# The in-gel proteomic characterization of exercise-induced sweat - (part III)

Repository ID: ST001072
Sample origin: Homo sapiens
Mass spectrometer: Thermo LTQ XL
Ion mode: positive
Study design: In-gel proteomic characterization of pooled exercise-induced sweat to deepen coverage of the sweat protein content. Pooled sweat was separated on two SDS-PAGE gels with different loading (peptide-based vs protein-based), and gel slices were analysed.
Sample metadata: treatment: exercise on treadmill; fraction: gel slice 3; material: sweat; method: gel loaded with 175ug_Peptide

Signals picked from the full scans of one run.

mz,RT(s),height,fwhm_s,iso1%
1253.065,2934,2.7e4,39,-
1238.052,2934,2.6e4,48,-
1801.861,2934,2.6e4,57,237
1282.316,2934,2.6e4,77,-
1125.014,2934,2.5e4,67,-
454.156,2934,2.5e4,96,-
1325.587,2934,2.5e4,67,84
1373.099,2934,2.4e4,95,141
1645.402,2934,2.4e4,66,-
1216.108,2944,6.3e4,29,105
608.268,2944,2.8e4,29,-
1372.849,2944,2.6e4,48,145
1151.100,2944,2.4e4,48,86
422.017,2954,3.0e4,76,-
1602.932,3070,1.2e5,49,59
1603.433,3070,1.1e5,59,17
1602.683,3070,4.6e4,49,248
1530.408,3070,4.1e4,49,34
1530.158,3070,3.9e4,49,42
1609.931,3070,3.5e4,49,34
1282.747,3070,3.1e4,49,-
1530.909,3070,2.6e4,59,-
1610.431,3080,3.3e4,59,-
1382.090,3153,4.1e4,39,27
1623.375,3153,3.6e4,39,169
1382.591,3153,3.0e4,40,-
1381.840,3153,2.6e4,39,125
427.246,3396,2.5e4,45,28
429.262,3412,2.9e5,35,25
353.248,3412,2.6e5,27,25
424.306,3412,1.2e5,27,19
371.259,3412,9.4e4,27,24
389.269,3412,5.8e4,27,27
463.237,3412,2.7e4,25,-
445.227,3412,2.6e4,27,-
487.220,3412,2.4e4,33,-
443.188,3412,2.3e4,25,-
435.235,3421,2.8e4,33,-
1196.609,3477,1.6e5,30,55
1309.694,3477,4.5e4,30,63
939.471,3477,4.0e4,30,39
1380.731,3477,3.8e4,30,70
1139.588,3477,2.9e4,30,82
1087.581,3486,8.4e4,33,61
455.226,3486,3.4e4,38,28
555.242,3486,2.5e4,33,-
371.259,3504,1.1e5,36,26
355.264,3513,6.0e5,36,-
373.275,3513,2.6e5,27,-
411.124,3522,4.0e4,37,-
625.392,3561,5.5e4,39,32
669.419,3561,4.8e4,39,38
581.366,3561,4.8e4,30,33
713.445,3570,2.9e4,39,33
381.281,3647,3.9e4,51,19
393.298,3690,2.9e4,47,21
